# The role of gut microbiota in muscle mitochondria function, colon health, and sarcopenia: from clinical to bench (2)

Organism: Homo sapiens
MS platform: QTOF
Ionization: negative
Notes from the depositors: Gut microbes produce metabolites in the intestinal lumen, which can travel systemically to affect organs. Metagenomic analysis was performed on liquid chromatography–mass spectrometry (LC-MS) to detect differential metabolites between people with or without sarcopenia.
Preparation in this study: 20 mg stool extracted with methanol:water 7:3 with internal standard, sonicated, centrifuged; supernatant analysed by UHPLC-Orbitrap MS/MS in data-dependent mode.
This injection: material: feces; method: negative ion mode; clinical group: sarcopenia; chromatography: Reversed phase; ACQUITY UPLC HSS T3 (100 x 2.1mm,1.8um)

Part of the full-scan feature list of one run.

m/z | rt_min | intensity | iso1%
421.129 | 6.81 | 7.7e2 | -
189.861 | 6.81 | 3.0e2 | -
511.272 | 6.82 | 6.9e2 | -
182.930 | 6.82 | 2.5e2 | -
554.202 | 6.84 | 5.8e2 | -
173.013 | 6.84 | 3.8e2 | -
224.826 | 6.84 | 3.7e2 | -
183.139 | 6.86 | 1.2e3 | -
551.303 | 6.86 | 1.1e3 | 36
387.969 | 6.86 | 5.1e2 | -
241.793 | 6.86 | 4.6e2 | -
425.199 | 6.86 | 4.4e2 | -
389.966 | 6.86 | 3.7e2 | -
460.142 | 6.86 | 7.1e2 | -
329.233 | 6.86 | 5.6e2 | -
511.325 | 6.86 | 4.6e2 | -
393.228 | 6.86 | 4.4e2 | -
217.850 | 6.86 | 2.9e2 | -
520.327 | 6.87 | 1.4e3 | 35
145.864 | 6.87 | 4.8e2 | -
468.213 | 6.87 | 4.2e2 | -
153.868 | 6.87 | 3.9e2 | -
405.263 | 6.88 | 6.3e2 | -
357.173 | 6.88 | 5.4e2 | -
568.118 | 6.88 | 4.6e2 | -
492.257 | 6.88 | 4.4e2 | -
489.281 | 6.88 | 4.2e2 | -
575.324 | 6.88 | 3.5e2 | -
100.927 | 6.88 | 3.0e2 | -
220.845 | 6.88 | 2.7e2 | -
423.274 | 6.88 | 2.4e2 | -
427.261 | 6.89 | 1.4e3 | 21
815.565 | 6.89 | 1.1e3 | -
531.298 | 6.89 | 8.9e2 | -
451.306 | 6.89 | 8.1e2 | -
799.569 | 6.89 | 6.3e2 | -
554.123 | 6.89 | 4.1e2 | -
570.117 | 6.89 | 3.7e2 | -
487.270 | 6.89 | 3.3e2 | -
499.915 | 6.89 | 2.7e2 | -
369.173 | 6.90 | 1.7e3 | 25
371.163 | 6.90 | 1.1e3 | -
877.510 | 6.90 | 7.8e2 | -
498.023 | 6.90 | 6.8e2 | -
552.125 | 6.90 | 6.2e2 | -
162.069 | 6.90 | 5.5e2 | -
879.522 | 6.90 | 5.0e2 | -
465.238 | 6.90 | 4.8e2 | -
373.160 | 6.90 | 3.6e2 | -
515.303 | 6.90 | 3.4e2 | -
491.299 | 6.90 | 3.1e2 | -
157.087 | 6.91 | 5.5e2 | -
496.027 | 6.91 | 5.3e2 | -
177.091 | 6.91 | 5.0e2 | -
311.185 | 6.91 | 4.6e2 | -
437.253 | 6.91 | 3.6e2 | -
527.184 | 6.91 | 2.8e2 | -
364.938 | 6.91 | 2.7e2 | -
491.207 | 6.91 | 6.3e2 | -
141.128 | 6.91 | 4.0e2 | -
187.134 | 6.92 | 1.2e3 | -
172.883 | 6.93 | 4.6e2 | -
155.108 | 6.93 | 3.5e2 | -
483.294 | 6.94 | 4.9e2 | -
119.947 | 6.94 | 2.7e2 | -
243.790 | 6.95 | 3.4e2 | -
465.321 | 6.96 | 4.6e2 | -
238.078 | 6.96 | 4.3e2 | -
194.956 | 6.96 | 3.5e2 | -
224.826 | 6.96 | 3.4e2 | -
191.858 | 6.96 | 3.4e2 | -
101.002 | 6.96 | 2.8e2 | -
377.232 | 6.97 | 4.4e2 | -
143.108 | 6.99 | 1.3e3 | -
355.118 | 6.99 | 9.7e2 | -
501.168 | 6.99 | 3.2e2 | -
651.239 | 7.01 | 1.1e3 | 33
417.321 | 7.01 | 9.7e2 | -
155.144 | 7.01 | 8.1e2 | -
474.243 | 7.01 | 4.4e2 | -
494.224 | 7.02 | 4.1e2 | -
1027.535 | 7.03 | 1.5e3 | 58
556.219 | 7.03 | 8.2e2 | 35
211.946 | 7.03 | 7.7e2 | -
653.255 | 7.03 | 4.9e2 | -
173.013 | 7.03 | 4.5e2 | -
364.938 | 7.03 | 3.1e2 | -
197.906 | 7.04 | 1.6e3 | -
447.085 | 7.04 | 1.5e3 | 19
199.902 | 7.04 | 5.6e2 | -
507.294 | 7.04 | 2.8e2 | -
507.330 | 7.05 | 3.3e2 | -
247.892 | 7.05 | 3.2e2 | -
227.128 | 7.05 | 2.9e2 | -
515.183 | 7.06 | 6.2e2 | -
410.230 | 7.06 | 5.9e2 | -
269.175 | 7.06 | 5.0e2 | -
439.268 | 7.06 | 3.9e2 | -
487.271 | 7.07 | 6.8e2 | -
554.122 | 7.07 | 6.6e2 | -
